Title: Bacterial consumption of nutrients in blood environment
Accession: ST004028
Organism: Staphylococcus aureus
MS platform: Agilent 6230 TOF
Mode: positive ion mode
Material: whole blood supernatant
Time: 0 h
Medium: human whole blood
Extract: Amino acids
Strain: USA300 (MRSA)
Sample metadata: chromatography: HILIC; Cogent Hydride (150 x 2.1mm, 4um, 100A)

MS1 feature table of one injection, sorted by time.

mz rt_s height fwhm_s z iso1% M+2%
339.186 696 8.1e3 16 - - -
158.157 697 1.6e4 153 - - -
250.181 697 1.1e4 6 - - -
391.086 697 8.8e3 24 - - -
281.135 697 8.3e3 11 - - -
57.072 697 7.7e3 192 - - -
405.115 698 1.8e4 28 1 21 -
166.597 698 1.1e4 12 - - -
447.149 698 1.0e4 26 - - -
111.055 699 2.6e4 40 - - -
295.154 699 1.8e4 28 - - -
215.128 699 1.6e4 43 - - -
355.286 699 1.3e4 12 - - -
295.208 699 1.2e4 12 - - -
422.305 699 9.5e3 34 - - -
160.088 699 9.1e3 14 - - -
337.178 700 2.0e4 16 - - -
251.120 700 1.5e4 18 - - -
319.168 700 1.3e4 12 - - -
170.128 700 9.9e3 10 - - -
291.161 700 8.2e3 13 - - -
473.345 701 1.9e4 17 2 48 -
148.132 701 1.8e4 48 - - -
231.148 701 1.3e4 6 - - -
222.123 701 7.9e3 26 - - -
393.080 701 7.9e3 5 - - -
155.127 702 2.0e4 44 - - -
354.121 702 1.5e4 4 - - -
322.193 702 1.3e4 25 - - -
311.151 702 1.2e4 7 - - -
193.038 702 1.0e4 10 - - -
177.064 703 1.6e4 13 - - -
390.132 703 8.4e3 6 - - -
369.232 703 8.2e3 20 - - -
352.178 704 2.5e4 7 - - -
374.158 704 2.1e4 6 - - -
266.165 705 3.4e4 8 - - -
350.328 705 1.7e4 54 - - -
255.143 705 1.1e4 12 - - -
367.156 705 1.1e4 8 - - -
548.271 705 9.5e3 5 - - -
219.088 706 2.7e4 12 - - -
238.132 706 2.5e4 14 - - -
393.202 706 2.0e4 6 - - -
387.189 706 1.9e4 11 - - -
545.328 706 1.8e4 4 - - -
235.065 706 1.6e4 9 - - -
523.342 706 1.5e4 11 - - -
215.079 706 8.8e3 15 - - -
351.179 707 2.8e4 10 - - -
310.201 708 1.4e4 14 - - -
136.114 708 1.0e4 22 - - -
329.195 708 9.5e3 9 - - -
485.261 709 1.5e4 51 - - -
519.272 709 1.2e4 11 - - -
331.156 709 1.1e4 5 - - -
89.508 709 8.3e3 31 - - -
520.343 709 7.6e3 30 - - -
513.247 710 4.3e4 6 1 28 -
135.104 710 3.2e4 26 - - -
171.056 710 2.9e4 7 - - -
323.173 710 2.4e4 6 - - -
231.148 710 1.6e4 4 - - -
682.320 710 1.1e4 7 - - -
597.280 710 1.1e4 5 - - -
605.279 710 1.0e4 6 - - -
196.108 710 9.1e3 5 - - -
773.357 710 8.4e3 4 - - -
765.357 710 8.4e3 4 - - -
223.155 710 7.9e3 7 - - -
301.189 711 2.6e4 6 - - -
279.206 711 2.4e4 5 - - -
681.325 711 2.1e4 6 - - -
520.256 711 1.7e4 6 - - -
509.259 711 1.6e4 7 - - -
604.291 711 1.5e4 7 - - -
849.408 711 1.4e4 5 - - -
502.257 711 1.1e4 11 - - -
71.064 711 1.1e4 18 - - -
491.263 711 1.0e4 5 - - -
865.391 711 9.8e3 7 - - -
615.305 711 9.5e3 13 - - -
587.270 711 9.2e3 14 - - -
780.365 711 8.8e3 10 - - -
677.336 711 8.4e3 79 - - -
507.230 711 8.3e3 6 - - -
790.372 711 8.2e3 17 - - -
498.267 711 7.7e3 5 - - -
561.259 712 1.1e4 10 - - -
745.339 712 8.6e3 21 - - -
343.210 713 3.9e4 11 - - -
533.280 713 3.5e4 9 1 31 -
381.171 713 1.9e4 5 - - -
530.269 713 1.5e4 10 - - -
549.255 713 1.1e4 11 - - -
363.248 713 1.1e4 6 - - -
538.257 713 1.0e4 8 - - -
717.336 713 1.0e4 18 - - -
344.219 713 9.2e3 13 - - -
393.205 713 9.1e3 6 - - -
723.347 713 8.8e3 9 - - -
112.082 713 8.3e3 12 - - -
535.249 714 1.5e4 8 - - -
539.299 714 1.5e4 8 - - -
614.310 714 1.4e4 10 2 50 -
701.359 714 1.3e4 6 - - -
869.441 714 8.7e3 4 - - -
698.347 715 1.0e4 8 - - -
348.238 715 1.0e4 4 - - -
625.319 715 8.0e3 14 - - -
622.299 716 8.7e3 8 - - -
535.246 718 3.1e4 11 2 51 -
619.286 718 2.9e4 8 2 54 -
555.285 718 2.3e4 17 - - -
711.317 718 2.3e4 12 - - -
703.329 718 2.2e4 8 2 69 -
1031.510 718 1.9e4 7 1 45 -
779.381 718 1.9e4 7 2 67 -
695.842 718 1.8e4 7 2 121 -
377.174 718 1.8e4 7 - - -
189.082 718 1.7e4 14 - - -
787.369 718 1.6e4 7 2 79 -
879.400 718 1.6e4 13 1 56 -
166.100 718 1.1e4 9 - - -
544.241 718 1.1e4 13 - - -
627.275 718 1.0e4 12 - - -
427.162 718 1.0e4 14 - - -
881.376 718 9.9e3 42 1 65 -
871.411 718 9.8e3 9 - - -
260.172 718 8.2e3 10 - - -
824.329 718 7.9e3 13 - - -
505.274 719 4.2e4 7 2 43 -
524.252 719 4.0e4 6 2 46 -
207.057 719 4.0e4 14 - - -
513.259 719 3.9e4 8 1 29 -
611.300 719 3.8e4 7 2 53 -
543.231 719 3.7e4 12 - - -
863.425 719 3.6e4 8 1 38 -
375.146 719 3.0e4 13 - - -
477.276 719 2.9e4 8 1 33 -
527.757 719 2.5e4 7 - - -
689.323 719 2.2e4 7 - - -
232.108 719 2.2e4 13 - - -
608.291 719 2.1e4 6 2 48 -
700.319 719 1.8e4 8 2 52 -
532.240 719 1.6e4 5 2 51 -
556.279 719 1.6e4 18 - - -
692.331 719 1.6e4 6 - - -
667.339 719 1.6e4 5 - - -
616.283 719 1.6e4 8 2 62 -
521.245 719 1.6e4 7 - - -
502.266 719 1.5e4 7 - - -
285.123 719 1.5e4 16 - - -
409.191 719 1.4e4 40 - - -
517.261 719 1.4e4 13 - - -
776.370 719 1.3e4 5 - - -
857.404 719 1.2e4 6 - - -
705.298 719 1.1e4 10 - - -
612.293 719 1.1e4 8 - - -
378.199 719 1.1e4 39 - - -
595.252 719 1.1e4 13 - - -
536.256 719 1.0e4 4 - - -
513.760 719 1.0e4 4 - - -
557.268 719 1.0e4 11 - - -
112.078 719 1.0e4 4 - - -
784.365 719 9.9e3 7 - - -
1047.482 719 9.8e3 7 1 59 -
818.361 719 9.4e3 42 1 63 -
679.282 719 9.1e3 4 - - -
432.233 719 8.8e3 8 - - -
808.362 719 8.8e3 5 - - -
640.287 719 8.7e3 6 - - -
491.275 719 8.7e3 5 - - -
732.314 719 8.6e3 4 - - -
605.410 719 8.5e3 7 - - -
663.242 719 8.5e3 7 - - -
564.234 719 8.2e3 4 - - -
952.392 719 8.1e3 141 1 78 -
795.349 719 7.9e3 10 - - -
429.280 719 7.9e3 9 - - -
648.278 719 7.9e3 4 - - -
524.377 719 7.8e3 38 - - -
389.219 719 7.7e3 9 - - -
61.030 720 3.8e4 38 - - -
499.238 720 3.0e4 16 1 32 19
56.050 720 2.2e4 15 - - -
217.156 720 2.1e4 8 - - -
331.163 720 1.5e4 12 - - -
347.143 720 1.5e4 7 - - -
461.292 720 1.4e4 8 - - -
353.142 720 1.3e4 16 - - -
55.052 720 1.3e4 63 - - -
585.239 720 1.2e4 4 - - -
495.249 720 1.2e4 13 - - -
763.329 720 9.9e3 10 - - -
831.324 720 9.4e3 7 - - -
417.127 720 9.2e3 7 - - -
605.277 720 8.5e3 5 - - -
753.307 720 8.2e3 6 - - -
310.196 721 1.6e4 24 - - -
624.324 721 1.1e4 5 - - -
629.296 721 9.5e3 23 - - -
218.154 721 9.1e3 6 - - -
541.249 721 8.8e3 8 - - -
303.157 721 8.7e3 8 - - -
997.419 721 8.5e3 357 - - -
718.334 721 8.1e3 17 - - -
550.241 721 7.8e3 6 - - -
483.276 721 7.8e3 5 - - -
490.228 721 7.8e3 173 - - -
208.052 722 2.4e4 7 - - -
61.055 723 2.8e4 35 - - -
257.130 723 2.5e4 15 - - -
291.151 723 1.4e4 7 - - -
198.121 723 1.0e4 8 - - -
378.203 723 1.0e4 8 - - -
487.361 723 8.4e3 24 - - -
349.180 723 7.7e3 13 - - -
278.215 724 2.5e4 118 - - -
196.108 724 1.7e4 7 - - -
430.250 724 1.3e4 101 - - -
289.128 724 1.2e4 6 - - -
265.103 724 1.1e4 9 - - -
399.249 724 9.9e3 104 - - -
287.108 724 9.4e3 4 - - -
323.173 724 8.1e3 14 - - -
250.181 725 1.8e4 11 - - -
406.334 725 1.7e4 8 - - -
422.305 725 1.5e4 7 - - -
408.315 725 9.9e3 8 - - -
497.257 725 8.3e3 4 - - -
507.227 725 7.9e3 5 - - -
429.319 725 7.8e3 16 - - -
405.116 726 1.5e4 16 - - -
266.161 726 1.4e4 11 - - -
311.145 726 1.3e4 21 - - -
447.147 726 1.3e4 19 - - -
166.130 726 1.1e4 9 - - -
195.123 726 9.6e3 53 - - -
417.045 726 8.9e3 10 - - -
144.118 726 8.3e3 16 - - -
270.155 727 2.1e4 8 - - -
217.104 727 1.9e4 32 - - -
189.060 727 1.8e4 10 - - -
267.135 727 1.1e4 8 - - -
294.684 727 1.1e4 12 - - -
471.110 727 1.0e4 9 - - -
181.107 728 3.8e4 100 - - -
284.139 728 3.2e4 7 - - -
181.064 728 2.6e4 11 - - -
200.007 728 2.3e4 7 - - -
182.132 728 1.7e4 29 - - -
118.032 728 1.6e4 9 - - -
402.199 728 1.4e4 10 - - -
355.277 728 1.4e4 7 - - -
62.060 728 8.3e3 14 - - -
76.029 729 2.9e4 37 - - -
109.524 729 2.9e4 10 - - -
345.694 729 1.9e4 8 - - -
89.010 729 1.7e4 10 - - -
141.961 729 1.6e4 12 - - -
68.997 729 1.4e4 44 - - -
104.054 729 1.2e4 39 - - -
239.118 729 9.0e3 12 - - -
183.091 729 7.9e3 9 - - -
118.530 730 3.6e4 10 - - -
82.999 730 3.5e4 15 - - -
182.989 730 2.8e4 12 - - -
92.072 730 1.8e4 110 - - -
67.522 730 1.1e4 56 - - -
240.032 730 9.6e3 8 - - -
346.200 730 8.8e3 12 - - -
241.033 731 2.8e4 9 - - -
224.016 731 2.5e4 13 - - -
316.173 731 2.3e4 11 2 40 -
305.161 731 1.0e4 43 - - -
273.167 731 1.0e4 10 - - -
251.117 731 9.8e3 10 - - -
82.504 731 8.3e3 7 - - -
53.016 731 8.2e3 15 - - -
169.084 732 4.0e4 10 - - -
140.580 732 2.9e4 8 - - -
123.568 732 2.5e4 13 - - -
255.145 732 2.3e4 9 - - -
270.160 732 2.2e4 4 - - -
264.145 732 1.8e4 5 - - -
353.127 732 1.6e4 19 - - -
267.142 732 1.4e4 4 - - -
199.014 732 8.2e3 8 - - -
181.992 732 7.9e3 7 - - -
212.091 732 7.7e3 7 - - -
112.019 733 3.1e4 15 - - -
184.988 733 2.7e4 13 - - -
74.528 733 2.3e4 37 - - -
233.112 733 2.0e4 13 - - -
304.164 733 1.8e4 8 - - -
155.596 733 1.5e4 16 - - -
329.968 733 9.8e3 6 - - -
132.075 734 3.5e4 32 - - -
226.016 734 3.3e4 11 - - -
195.125 734 2.2e4 21 - - -
56.974 734 1.4e4 7 - - -
228.013 734 1.3e4 8 - - -
185.599 734 1.3e4 37 - - -
282.041 734 1.3e4 9 - - -
215.641 734 1.2e4 5 - - -
319.151 734 9.6e3 6 - - -
143.961 734 9.1e3 8 - - -
273.163 734 7.9e3 28 - - -
389.244 734 7.8e3 4 - - -
177.092 735 2.4e4 15 - - -
167.534 735 2.1e4 30 - - -
189.056 735 1.7e4 9 - - -
185.553 735 1.3e4 31 - - -
186.987 735 1.1e4 13 - - -
302.136 735 1.1e4 7 - - -
114.058 735 1.1e4 10 - - -
150.518 735 8.4e3 19 - - -
188.058 736 1.7e4 8 - - -
166.093 736 1.6e4 20 - - -
105.997 736 1.3e4 36 - - -
149.578 736 1.0e4 10 - - -
375.091 736 8.6e3 6 - - -
115.553 736 8.1e3 7 - - -
262.181 737 2.3e4 12 - - -
126.507 737 1.7e4 29 - - -
135.515 737 1.2e4 28 - - -
172.116 737 9.8e3 8 - - -
479.301 737 8.6e3 17 - - -
193.059 738 3.9e4 26 - - -
215.096 738 2.2e4 25 - - -
192.066 738 1.9e4 48 - - -
176.553 738 1.6e4 11 - - -
200.045 738 1.6e4 13 - - -
193.557 738 1.3e4 29 - - -
222.078 738 1.3e4 28 - - -
391.077 738 1.2e4 8 - - -
278.038 738 1.2e4 9 - - -
194.060 738 1.1e4 25 - - -
184.615 738 1.0e4 5 - - -
265.179 739 3.4e4 20 - - -
298.013 739 3.4e4 31 - - -
151.070 739 3.3e4 8 - - -
151.036 739 3.0e4 37 - - -
199.116 739 2.9e4 7 - - -
144.607 739 2.4e4 11 - - -
299.048 739 2.2e4 23 - - -
232.111 739 2.2e4 30 - - -
288.205 739 2.2e4 11 - - -
76.529 739 2.1e4 38 - - -
112.555 739 2.1e4 4 - - -
282.038 739 1.3e4 4 - - -
62.022 739 1.2e4 53 - - -
300.040 739 1.2e4 15 - - -
293.161 739 1.1e4 14 - - -
375.696 739 1.0e4 6 - - -
136.014 739 8.9e3 20 - - -
135.014 740 4.2e4 31 - - -
260.199 740 3.7e4 10 - - -
164.037 740 2.9e4 32 - - -
129.025 740 2.4e4 44 - - -
175.112 740 1.7e4 6 - - -
274.190 740 1.4e4 7 - - -
196.555 740 1.2e4 31 - - -
92.531 740 1.2e4 42 - - -
68.021 740 1.0e4 27 - - -
172.119 740 1.0e4 6 - - -
301.055 740 1.0e4 13 - - -
191.547 740 9.6e3 26 - - -
578.388 740 8.2e3 14 - - -
344.051 740 7.8e3 12 - - -
393.668 740 7.7e3 6 - - -
130.603 741 4.6e4 8 - - -
345.226 741 3.7e4 17 2 46 -
205.055 741 2.7e4 14 - - -
155.528 741 2.6e4 29 - - -
151.114 741 2.5e4 18 - - -
229.094 741 1.8e4 9 - - -
210.091 741 1.7e4 24 - - -
171.046 741 1.4e4 9 - - -
93.029 741 1.2e4 20 - - -
240.155 741 1.0e4 12 - - -
126.568 741 9.9e3 16 - - -
183.090 741 7.9e3 6 - - -
246.179 742 3.4e4 10 - - -
279.190 742 2.4e4 7 - - -
689.436 742 1.1e4 18 - - -
271.179 742 8.7e3 7 - - -
317.132 743 3.3e4 38 - - -
159.016 743 1.8e4 20 - - -
188.053 743 1.8e4 23 - - -
179.540 743 1.6e4 35 - - -
208.561 743 1.3e4 36 - - -
277.104 743 1.1e4 9 - - -
241.090 743 1.1e4 4 - - -
391.070 743 9.8e3 8 - - -
164.536 743 8.8e3 26 - - -
223.098 743 7.8e3 7 - - -
250.181 743 7.7e3 8 - - -
304.164 744 1.6e4 6 - - -
